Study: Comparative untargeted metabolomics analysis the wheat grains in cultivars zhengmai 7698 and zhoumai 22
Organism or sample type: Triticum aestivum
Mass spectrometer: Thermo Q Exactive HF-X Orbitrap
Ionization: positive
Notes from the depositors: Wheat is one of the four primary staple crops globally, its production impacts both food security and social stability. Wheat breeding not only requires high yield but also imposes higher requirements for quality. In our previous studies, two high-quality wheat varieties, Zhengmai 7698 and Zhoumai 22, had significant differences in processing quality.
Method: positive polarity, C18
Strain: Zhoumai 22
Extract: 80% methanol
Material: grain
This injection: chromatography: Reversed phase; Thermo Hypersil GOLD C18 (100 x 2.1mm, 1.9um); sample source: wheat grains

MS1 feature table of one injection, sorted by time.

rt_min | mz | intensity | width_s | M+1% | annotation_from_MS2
5.13 | 293.161 | 4.1e7 | 5 | 16 | C14H21N4O3+
5.13 | 291.145 | 3.2e7 | 5 | 14 | C14H19N4O3+
5.15 | 531.169 | 5.2e7 | 5 | 24 |
5.16 | 323.171 | 6.2e7 | 5 | 16 |
5.16 | 164.034 | 5.0e7 | 5 | 10 |
5.16 | 303.145 | 4.7e7 | 5 | 15 |
5.17 | 528.133 | 7.9e7 | 4 | 22 |
5.17 | 321.156 | 3.6e7 | 5 | 16 |
5.18 | 229.155 | 4.0e7 | 8 | 13 |
5.19 | 298.097 | 4.4e7 | 5 | 12 | 5'-methylthioadenosine, C11H15N5O3S [M+H]+
5.23 | 337.187 | 9.6e7 | 5 | 17 |
5.23 | 160.076 | 4.9e7 | 2 | 15 |
5.23 | 159.092 | 2.4e8 | 2 | 12 | C10H11N2+
5.24 | 188.071 | 4.8e9 | 5 | 13 |
5.24 | 205.097 | 2.3e9 | 5 | 13 | C11H13N2O2+
5.24 | 146.060 | 5.8e8 | 5 | 10 |
5.24 | 144.081 | 5.0e8 | 5 | 11 |
5.24 | 118.065 | 4.8e8 | 5 | 10 | C8H8N+
5.24 | 170.060 | 1.9e8 | 5 | 13 |
5.24 | 132.081 | 1.7e8 | 5 | 11 | C9H10N+
5.24 | 143.073 | 1.2e8 | 3 | 13 |
5.24 | 117.058 | 1.0e8 | 5 | 7 |
5.24 | 227.079 | 1.0e8 | 5 | 10 |
5.24 | 307.176 | 9.4e7 | 5 | 15 |
5.24 | 115.054 | 8.7e7 | 5 | 11 |
5.24 | 142.065 | 6.7e7 | 5 | 9 |
5.24 | 130.065 | 6.6e7 | 3 | 10 |
5.24 | 409.187 | 4.2e7 | 4 | 21 | C22H25N4O4+
5.25 | 697.281 | 3.1e7 | 4 | 41 |
5.26 | 515.174 | 4.8e7 | 5 | 24 | C21H32NaO13+
5.28 | 347.131 | 9.6e7 | 5 | 12 | C13H24NaO9+
5.29 | 513.158 | 4.7e7 | 5 | 21 |
5.29 | 335.171 | 4.1e7 | 5 | 18 |
5.30 | 130.159 | 3.5e7 | 5 | 9 |
5.31 | 305.161 | 1.1e8 | 5 | 15 | C15H21N4O3+
5.33 | 565.155 | 3.3e8 | 5 | 29 | C26H29O14+
5.33 | 587.137 | 1.5e8 | 5 | 29 | C26H28NaO14+
5.33 | 547.145 | 3.1e7 | 6 | 32 |
5.37 | 468.250 | 3.7e7 | 5 | 29 |
5.37 | 455.116 | 1.4e8 | 5 | 20 |
5.37 | 185.081 | 7.2e7 | 5 | 10 |
5.37 | 635.195 | 3.5e7 | 5 | 31 |
5.37 | 433.134 | 3.5e7 | 5 | 21 | C18H25O12+
5.38 | 559.179 | 3.5e7 | 6 | 31 |
5.39 | 249.112 | 7.7e7 | 5 | 15 |
5.39 | 605.221 | 6.9e7 | 5 | 31 |
5.42 | 347.132 | 1.4e8 | 5 | 15 | C13H24NaO9+
5.42 | 589.190 | 4.1e7 | 5 | 31 | C27H34NaO13+
5.42 | 381.152 | 3.2e7 | 5 | 20 |
5.43 | 409.183 | 1.8e8 | 6 | 21 |
5.45 | 317.121 | 1.6e8 | 6 | 13 |
5.46 | 390.116 | 5.2e7 | 5 | 18 | C17H21NNaO8+
5.46 | 439.158 | 4.2e7 | 6 | 20 |
5.47 | 463.124 | 3.0e7 | 5 | 22 |
5.48 | 138.055 | 4.6e7 | 6 | 8 |
5.48 | 689.206 | 3.8e7 | 5 | 36 | C31H38NaO16+
5.48 | 495.185 | 3.1e7 | 8 | 26 |
5.49 | 395.095 | 6.5e7 | 5 | 19 |
5.50 | 375.127 | 1.4e8 | 5 | 16 |
5.50 | 411.286 | 3.8e7 | 10 | 24 |
5.51 | 409.111 | 8.3e7 | 5 | 19 |
5.51 | 467.153 | 5.3e7 | 5 | 22 |
5.51 | 413.302 | 3.1e7 | 8 | 25 |
5.52 | 617.185 | 3.2e7 | 5 | 31 |
5.54 | 153.055 | 6.4e7 | 4 | 8 |
5.58 | 177.055 | 4.9e7 | 6 | 11 |
5.59 | 207.065 | 1.4e8 | 12 | 12 | C11H11O4+
5.59 | 369.118 | 4.2e7 | 12 | 18 | C17H21O9+
5.59 | 473.200 | 3.2e7 | 5 | 23 |
5.59 | 277.105 | 3.1e7 | 4 | 12 |
5.60 | 415.267 | 8.6e7 | 9 | 23 |
5.61 | 247.131 | 4.6e7 | 7 | 13 |
5.63 | 307.115 | 3.0e7 | 5 | 16 |
5.65 | 423.163 | 4.1e7 | 5 | 22 |
5.66 | 208.131 | 3.7e7 | 4 | 11 |
5.66 | 413.252 | 3.5e7 | 31 | - |
5.67 | 431.251 | 5.3e7 | 6 | 24 |
5.67 | 409.270 | 3.3e7 | 10 | 25 |
5.68 | 331.136 | 7.5e7 | 5 | 14 |
5.69 | 393.275 | 3.5e7 | 19 | 24 |
5.70 | 183.063 | 7.2e7 | 4 | 7 |
5.70 | 219.099 | 4.7e7 | 5 | 12 |
5.70 | 559.309 | 4.1e7 | 11 | 31 |
5.73 | 249.146 | 3.6e7 | 6 | 15 |
5.81 | 395.291 | 3.0e7 | 9 | 26 |
5.83 | 211.094 | 1.1e8 | 5 | 10 |
5.84 | 885.243 | 4.3e7 | 5 | 46 |
5.85 | 419.288 | 4.3e7 | 7 | 24 |
5.85 | 397.306 | 3.6e7 | 8 | 24 |
5.87 | 173.086 | 7.4e7 | 5 | 7 |
5.87 | 197.079 | 7.0e7 | 3 | 9 |
5.87 | 227.125 | 3.9e7 | 5 | 11 |
5.91 | 397.256 | 7.9e7 | 23 | 22 |
5.92 | 185.115 | 1.1e8 | 5 | 9 |
5.92 | 631.330 | 8.5e7 | 8 | 33 |
5.92 | 217.047 | 8.0e7 | 4 | 12 |
5.92 | 163.039 | 4.8e7 | 4 | 12 |
5.92 | 433.268 | 4.0e7 | 7 | 25 |
5.93 | 399.272 | 1.4e8 | 11 | 22 |
5.93 | 417.272 | 5.2e7 | 6 | 27 |
5.93 | 359.269 | 3.2e7 | 5 | 27 | C22H35N2O2+
5.95 | 629.314 | 3.5e7 | 10 | 30 |
5.96 | 545.330 | 1.0e8 | 6 | 29 |
5.96 | 775.372 | 4.2e7 | 9 | 37 |
5.97 | 543.314 | 8.0e7 | 10 | 30 | C26H48NaO10+
5.97 | 773.357 | 4.0e7 | 8 | 40 |
6.04 | 615.335 | 8.7e7 | 5 | 32 |
6.04 | 236.162 | 3.3e7 | 4 | 13 |
6.05 | 613.319 | 5.4e7 | 5 | 30 |
6.07 | 149.012 | 6.7e7 | 29 | - |
6.09 | 529.335 | 8.8e7 | 5 | 28 |
6.10 | 527.319 | 7.5e7 | 6 | 29 |
6.13 | 149.012 | 6.6e7 | 5 | - |
6.16 | 395.240 | 4.4e7 | 22 | - |
6.17 | 203.104 | 4.7e7 | 4 | 12 |
6.19 | 188.201 | 2.3e8 | 4 | 12 | C11H26NO+
6.21 | 427.267 | 4.9e7 | 10 | 23 |
6.21 | 401.288 | 3.5e7 | 7 | 21 |
6.22 | 241.141 | 3.3e7 | 4 | 12 |
6.22 | 423.319 | 3.0e7 | 5 | 25 |
6.22 | 227.125 | 1.2e8 | 4 | 12 |
6.22 | 351.214 | 7.1e7 | 12 | 22 |
6.27 | 383.277 | 2.6e8 | 6 | 23 |
6.30 | 381.261 | 2.8e8 | 7 | 22 |
6.30 | 149.012 | 8.3e7 | 13 | - |
6.30 | 355.245 | 5.3e7 | 4 | 20 |
6.30 | 116.986 | 5.1e7 | 40 | - |
6.31 | 245.078 | 8.2e7 | 4 | 14 |
6.31 | 144.138 | 4.8e7 | 4 | 10 |
6.31 | 266.173 | 4.3e7 | 4 | 15 |
6.32 | 377.280 | 4.7e7 | 6 | 25 | C22H37N2O3+
6.34 | 282.204 | 4.1e7 | 3 | 16 |
6.34 | 221.115 | 4.0e7 | 3 | 12 |
6.34 | 439.314 | 3.3e7 | 4 | 25 |
6.34 | 525.303 | 3.3e7 | 10 | - | C26H46NaO9+
6.35 | 353.230 | 1.4e8 | 8 | 21 |
6.35 | 245.115 | 5.1e7 | 4 | 13 |
6.35 | 417.273 | 4.0e7 | 3 | 25 |
6.36 | 401.277 | 4.6e7 | 3 | 25 |
6.36 | 395.290 | 3.8e7 | 4 | 23 |
6.38 | 398.241 | 1.4e9 | 5 | 23 |
6.38 | 379.295 | 2.1e8 | 5 | 24 | C22H39N2O3+
6.38 | 135.080 | 1.3e8 | 2 | 12 |
6.38 | 361.285 | 7.1e7 | 5 | 23 |
6.39 | 376.259 | 5.0e8 | 5 | 23 |
6.39 | 773.493 | 7.6e7 | 3 | 48 |
6.39 | 393.286 | 3.9e7 | 5 | 22 |
6.40 | 795.334 | 1.8e8 | 5 | 49 |
6.40 | 471.132 | 5.3e7 | 5 | 27 |
6.40 | 784.414 | 4.0e7 | 3 | 49 |
6.41 | 409.161 | 3.1e9 | 6 | 26 |
6.41 | 387.180 | 5.7e8 | 5 | 24 |
6.41 | 404.206 | 7.4e7 | 6 | 25 | C22H30NO6+
6.41 | 105.070 | 3.3e7 | 4 | - |
6.41 | 121.065 | 3.0e7 | 4 | 9 |
6.41 | 267.123 | 3.0e7 | 5 | 15 | C14H19O5+
6.44 | 425.136 | 1.8e8 | 8 | 23 |
6.44 | 367.282 | 3.2e7 | 5 | 22 |
6.45 | 365.266 | 3.8e7 | 6 | 20 |
6.46 | 149.012 | 8.4e7 | 6 | - |
6.47 | 361.235 | 3.1e7 | 5 | 22 |
6.48 | 158.154 | 3.1e7 | 4 | 11 | C9H20NO+
6.49 | 264.193 | 6.9e7 | 5 | 16 |
6.50 | 531.258 | 3.8e7 | 4 | 31 |
6.50 | 379.245 | 3.5e7 | 19 | - |
6.52 | 395.290 | 3.5e7 | 5 | 23 |
6.56 | 379.295 | 2.6e8 | 4 | 23 | C22H39N2O3+
6.56 | 401.277 | 1.7e8 | 4 | 26 |
6.56 | 361.285 | 7.5e7 | 4 | 24 |
6.56 | 335.183 | 4.4e7 | 4 | 18 |
6.56 | 397.304 | 3.3e7 | 5 | 20 |
6.60 | 149.012 | 9.9e7 | 13 | - |
6.60 | 403.293 | 8.2e7 | 4 | 24 |
6.60 | 381.311 | 7.4e7 | 4 | 23 | C22H41N2O3+
6.61 | 333.167 | 6.1e7 | 4 | 20 |
6.62 | 158.154 | 3.2e7 | 4 | 9 |
6.63 | 318.300 | 3.1e8 | 5 | 19 |
6.63 | 362.326 | 7.4e7 | 4 | 23 |
6.64 | 274.274 | 1.0e9 | 5 | 18 |
6.64 | 259.094 | 1.5e8 | 5 | 14 |
6.64 | 333.203 | 1.3e8 | 5 | 19 |
6.64 | 296.256 | 8.8e7 | 4 | 15 |
6.64 | 340.282 | 5.4e7 | 4 | 19 |
6.64 | 163.039 | 4.0e7 | 5 | 10 |
6.66 | 450.290 | 5.4e7 | 4 | 33 | C31H36N3+
6.68 | 335.219 | 5.3e7 | 5 | 19 |
6.69 | 331.188 | 8.2e7 | 4 | 20 |
6.72 | 230.248 | 5.8e7 | 4 | 14 |
6.73 | 437.193 | 3.1e9 | 6 | 28 |
6.73 | 415.211 | 6.0e8 | 5 | 26 |
6.73 | 851.397 | 1.8e8 | 4 | 54 |
6.73 | 149.096 | 1.2e8 | 4 | 11 |
6.73 | 432.238 | 6.7e7 | 6 | 27 |
6.73 | 409.126 | 4.5e7 | 5 | 25 | (9-acetyloxy-8,8-dimethyl-2-oxo-9,10-dihydropyrano[2,3-f]chromen-10-yl) (Z)-2-methylbut-2-enoate, C21H22O7 [M+Na]+
6.74 | 288.289 | 3.8e8 | 4 | 20 |
6.74 | 119.086 | 1.2e8 | 6 | 10 |
6.74 | 499.163 | 5.7e7 | 5 | 28 |
6.75 | 453.167 | 2.2e8 | 8 | 26 |
6.76 | 409.256 | 8.6e7 | 5 | 24 |
6.77 | 426.373 | 4.4e7 | 4 | 34 |
